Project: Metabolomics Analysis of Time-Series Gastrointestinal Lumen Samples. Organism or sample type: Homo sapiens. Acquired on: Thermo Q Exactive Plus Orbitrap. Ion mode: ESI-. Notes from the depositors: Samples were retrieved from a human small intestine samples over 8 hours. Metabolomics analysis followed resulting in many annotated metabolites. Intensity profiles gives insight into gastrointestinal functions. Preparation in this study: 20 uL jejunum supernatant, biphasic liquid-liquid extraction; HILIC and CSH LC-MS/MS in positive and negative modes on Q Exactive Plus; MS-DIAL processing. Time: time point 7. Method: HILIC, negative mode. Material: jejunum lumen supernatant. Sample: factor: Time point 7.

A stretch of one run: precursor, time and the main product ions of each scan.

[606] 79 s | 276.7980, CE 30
peaks <- data.frame(peak_mz = c(126.903, 195.065, 276.798),
  RelativeIntensity = c(76, 3, 100))

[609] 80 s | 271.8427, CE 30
peaks <- data.frame(peak_mz = c(126.903, 254.816, 271.843),
  RelativeIntensity = c(100, 10, 10))

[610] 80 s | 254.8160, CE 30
peaks <- data.frame(peak_mz = c(126.903, 254.816),
  RelativeIntensity = c(100, 15))

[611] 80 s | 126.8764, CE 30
peaks <- data.frame(peak_mz = c(126.880, 126.903, 126.933),
  RelativeIntensity = c(1, 100, 1))

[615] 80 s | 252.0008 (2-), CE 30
peaks <- data.frame(peak_mz = c(79.956, 80.964, 123.007, 124.015, 137.023, 198.906, 202.964, 212.022, 212.524, 216.979, 252.001),
  RelativeIntensity = c(100, 4, 11, 23, 11, 12, 5, 76, 10, 39, 78))

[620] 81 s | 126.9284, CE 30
peaks <- data.frame(peak_mz = c(126.880, 126.903, 126.933),
  RelativeIntensity = c(1, 100, 1))

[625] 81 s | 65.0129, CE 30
peaks <- data.frame(peak_mz = c(64.005, 64.944, 65.013),
  RelativeIntensity = c(1, 1, 100))

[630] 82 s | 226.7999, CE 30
peaks <- data.frame(peak_mz = c(99.924, 126.903, 183.812, 226.800),
  RelativeIntensity = c(2, 16, 1, 100))

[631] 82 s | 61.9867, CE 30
peaks <- data.frame(peak_mz = c(61.987),
  RelativeIntensity = c(100))

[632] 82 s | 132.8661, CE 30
peaks <- data.frame(peak_mz = c(71.012, 72.582, 117.721, 132.866),
  RelativeIntensity = c(2, 1, 2, 100))

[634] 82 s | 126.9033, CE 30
peaks <- data.frame(peak_mz = c(126.875, 126.903, 126.926),
  RelativeIntensity = c(1, 100, 1))

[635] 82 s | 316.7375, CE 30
peaks <- data.frame(peak_mz = c(93.997, 126.903, 198.144, 201.168, 316.737),
  RelativeIntensity = c(3, 5, 3, 6, 100))

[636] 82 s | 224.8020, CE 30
peaks <- data.frame(peak_mz = c(68.994, 112.984, 126.903, 127.899, 205.114, 224.802),
  RelativeIntensity = c(7, 20, 19, 2, 2, 100))

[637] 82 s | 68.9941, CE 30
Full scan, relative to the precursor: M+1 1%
peaks <- data.frame(peak_mz = c(68.994),
  RelativeIntensity = c(100))

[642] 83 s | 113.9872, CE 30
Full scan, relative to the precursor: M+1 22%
peaks <- data.frame(peak_mz = c(68.994, 69.997, 73.718, 105.167),
  RelativeIntensity = c(100, 95, 12, 10))

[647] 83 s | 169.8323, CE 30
peaks <- data.frame(peak_mz = c(132.866, 134.864, 169.832),
  RelativeIntensity = c(32, 100, 30))

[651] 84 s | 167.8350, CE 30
peaks <- data.frame(peak_mz = c(132.866, 167.835),
  RelativeIntensity = c(100, 19))

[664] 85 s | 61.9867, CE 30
peaks <- data.frame(peak_mz = c(61.987),
  RelativeIntensity = c(100))

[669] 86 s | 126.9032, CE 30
peaks <- data.frame(peak_mz = c(116.930, 126.903),
  RelativeIntensity = c(1, 100))

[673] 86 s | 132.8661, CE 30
peaks <- data.frame(peak_mz = c(51.385, 98.256, 112.431, 115.001, 132.866),
  RelativeIntensity = c(1, 1, 1, 6, 100))

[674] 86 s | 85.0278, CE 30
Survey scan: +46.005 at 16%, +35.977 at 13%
peaks <- data.frame(peak_mz = c(56.807, 63.409, 81.700),
  RelativeIntensity = c(91, 100, 93))

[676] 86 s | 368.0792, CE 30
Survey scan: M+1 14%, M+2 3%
peaks <- data.frame(peak_mz = c(288.123, 368.079),
  RelativeIntensity = c(100, 41))

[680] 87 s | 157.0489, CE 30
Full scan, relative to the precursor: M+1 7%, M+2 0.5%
peaks <- data.frame(peak_mz = c(113.059, 157.049),
  RelativeIntensity = c(100, 12))

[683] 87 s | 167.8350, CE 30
peaks <- data.frame(peak_mz = c(132.866, 167.835),
  RelativeIntensity = c(100, 21))

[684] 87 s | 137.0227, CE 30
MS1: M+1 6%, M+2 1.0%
peaks <- data.frame(peak_mz = c(93.033, 137.023),
  RelativeIntensity = c(58, 100))

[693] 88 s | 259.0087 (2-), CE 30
peaks <- data.frame(peak_mz = c(79.956, 123.007, 137.023, 179.033, 211.518, 216.980, 219.030, 219.532, 259.009, 358.105, 438.063),
  RelativeIntensity = c(100, 20, 11, 5, 14, 27, 59, 8, 55, 5, 10))

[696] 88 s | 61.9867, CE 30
peaks <- data.frame(peak_mz = c(61.987),
  RelativeIntensity = c(100))

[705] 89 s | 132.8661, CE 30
peaks <- data.frame(peak_mz = c(132.866, 132.898),
  RelativeIntensity = c(100, 2))

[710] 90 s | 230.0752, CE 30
peaks <- data.frame(peak_mz = c(79.956, 150.054),
  RelativeIntensity = c(5, 100))

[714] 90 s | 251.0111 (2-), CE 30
peaks <- data.frame(peak_mz = c(79.956, 80.963, 203.521, 211.033, 211.534, 251.011, 342.109, 421.058, 422.065),
  RelativeIntensity = c(100, 5, 23, 70, 10, 63, 12, 7, 14))

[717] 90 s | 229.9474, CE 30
peaks <- data.frame(peak_mz = c(79.956, 150.054),
  RelativeIntensity = c(4, 100))

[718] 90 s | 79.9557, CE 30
peaks <- data.frame(peak_mz = c(57.436, 59.972, 63.918, 79.956),
  RelativeIntensity = c(6, 6, 6, 100))

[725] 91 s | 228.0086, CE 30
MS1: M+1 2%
peaks <- data.frame(peak_mz = c(79.956, 131.049, 148.052, 185.998, 188.030, 189.054, 199.005, 228.008),
  RelativeIntensity = c(80, 8, 7, 7, 100, 13, 4, 64))

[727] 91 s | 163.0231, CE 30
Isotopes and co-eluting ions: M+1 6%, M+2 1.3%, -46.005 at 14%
peaks <- data.frame(peak_mz = c(59.035, 63.004, 99.007, 118.923, 142.924, 143.014, 144.933, 163.022),
  RelativeIntensity = c(24, 50, 58, 58, 33, 100, 26, 30))

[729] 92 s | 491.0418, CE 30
peaks <- data.frame(peak_mz = c(64.086, 150.054, 164.065, 230.012, 260.023),
  RelativeIntensity = c(46, 79, 56, 100, 88))

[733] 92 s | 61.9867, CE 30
peaks <- data.frame(peak_mz = c(61.987),
  RelativeIntensity = c(100))

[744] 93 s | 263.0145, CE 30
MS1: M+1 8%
peaks <- data.frame(peak_mz = c(59.514, 61.987, 159.676, 194.389, 239.574, 242.567),
  RelativeIntensity = c(4, 100, 4, 5, 5, 4))

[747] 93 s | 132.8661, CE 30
peaks <- data.frame(peak_mz = c(71.012, 100.636, 115.001, 123.327, 132.866),
  RelativeIntensity = c(3, 2, 3, 2, 100))

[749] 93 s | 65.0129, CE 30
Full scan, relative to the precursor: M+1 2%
peaks <- data.frame(peak_mz = c(64.005, 65.013),
  RelativeIntensity = c(2, 100))

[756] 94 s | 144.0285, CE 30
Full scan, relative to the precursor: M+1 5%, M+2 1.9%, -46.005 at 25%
peaks <- data.frame(peak_mz = c(84.007, 139.580, 140.631),
  RelativeIntensity = c(100, 25, 25))

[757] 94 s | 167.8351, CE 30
peaks <- data.frame(peak_mz = c(132.866, 167.835),
  RelativeIntensity = c(100, 23))

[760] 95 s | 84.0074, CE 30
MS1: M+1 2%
peaks <- data.frame(peak_mz = c(50.905, 53.050, 56.899, 60.002, 61.074, 68.073),
  RelativeIntensity = c(76, 74, 100, 73, 72, 83))

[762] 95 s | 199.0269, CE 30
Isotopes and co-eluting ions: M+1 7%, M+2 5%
peaks <- data.frame(peak_mz = c(61.072, 136.861, 156.050, 179.017),
  RelativeIntensity = c(68, 83, 67, 100))

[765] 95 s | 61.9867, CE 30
peaks <- data.frame(peak_mz = c(61.987),
  RelativeIntensity = c(100))

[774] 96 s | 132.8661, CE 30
peaks <- data.frame(peak_mz = c(71.012, 115.002, 119.907, 132.866),
  RelativeIntensity = c(5, 12, 2, 100))

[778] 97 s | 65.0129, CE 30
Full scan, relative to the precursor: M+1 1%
peaks <- data.frame(peak_mz = c(64.005, 65.013),
  RelativeIntensity = c(3, 100))

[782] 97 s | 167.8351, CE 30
peaks <- data.frame(peak_mz = c(132.866, 167.835),
  RelativeIntensity = c(100, 19))

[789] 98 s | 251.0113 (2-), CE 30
peaks <- data.frame(peak_mz = c(79.956, 95.814, 163.543, 192.980, 203.522, 211.033, 211.536, 251.012, 342.109, 422.066),
  RelativeIntensity = c(100, 4, 4, 23, 27, 76, 13, 58, 6, 9))

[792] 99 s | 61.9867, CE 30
peaks <- data.frame(peak_mz = c(61.987),
  RelativeIntensity = c(100))

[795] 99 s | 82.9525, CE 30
peaks <- data.frame(peak_mz = c(66.958, 82.952),
  RelativeIntensity = c(7, 100))

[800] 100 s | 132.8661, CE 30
peaks <- data.frame(peak_mz = c(71.012, 115.002, 126.168, 132.866),
  RelativeIntensity = c(5, 5, 3, 100))

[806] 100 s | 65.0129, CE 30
peaks <- data.frame(peak_mz = c(64.005, 65.013),
  RelativeIntensity = c(2, 100))

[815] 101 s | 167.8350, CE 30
peaks <- data.frame(peak_mz = c(132.866, 167.835),
  RelativeIntensity = c(100, 20))

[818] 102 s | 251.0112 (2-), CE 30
peaks <- data.frame(peak_mz = c(79.956, 80.963, 203.521, 211.033, 211.535, 251.011, 342.109, 421.061, 422.066),
  RelativeIntensity = c(100, 4, 20, 74, 10, 62, 9, 6, 14))

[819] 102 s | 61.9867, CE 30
peaks <- data.frame(peak_mz = c(61.987),
  RelativeIntensity = c(100))

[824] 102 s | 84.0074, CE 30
peaks <- data.frame(peak_mz = c(54.413, 60.105, 69.695, 71.819),
  RelativeIntensity = c(95, 88, 100, 76))

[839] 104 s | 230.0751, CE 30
peaks <- data.frame(peak_mz = c(79.956, 150.054),
  RelativeIntensity = c(5, 100))

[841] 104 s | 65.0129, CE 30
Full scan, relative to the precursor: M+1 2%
peaks <- data.frame(peak_mz = c(64.005, 65.013),
  RelativeIntensity = c(1, 100))

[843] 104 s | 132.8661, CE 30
peaks <- data.frame(peak_mz = c(58.064, 71.012, 115.002, 132.866),
  RelativeIntensity = c(3, 3, 6, 100))

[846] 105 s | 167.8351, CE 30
peaks <- data.frame(peak_mz = c(132.866, 167.835),
  RelativeIntensity = c(100, 22))

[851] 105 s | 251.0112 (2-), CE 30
peaks <- data.frame(peak_mz = c(79.956, 197.658, 203.521, 211.033, 211.535, 251.011, 342.108, 421.062, 422.064),
  RelativeIntensity = c(100, 17, 27, 63, 9, 50, 9, 5, 16))

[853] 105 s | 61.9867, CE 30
peaks <- data.frame(peak_mz = c(61.987),
  RelativeIntensity = c(100))

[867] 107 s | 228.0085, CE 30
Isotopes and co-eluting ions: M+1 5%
peaks <- data.frame(peak_mz = c(79.956, 131.048, 148.039, 148.051, 185.998, 188.030, 189.054, 228.011),
  RelativeIntensity = c(98, 6, 23, 8, 4, 100, 12, 57))
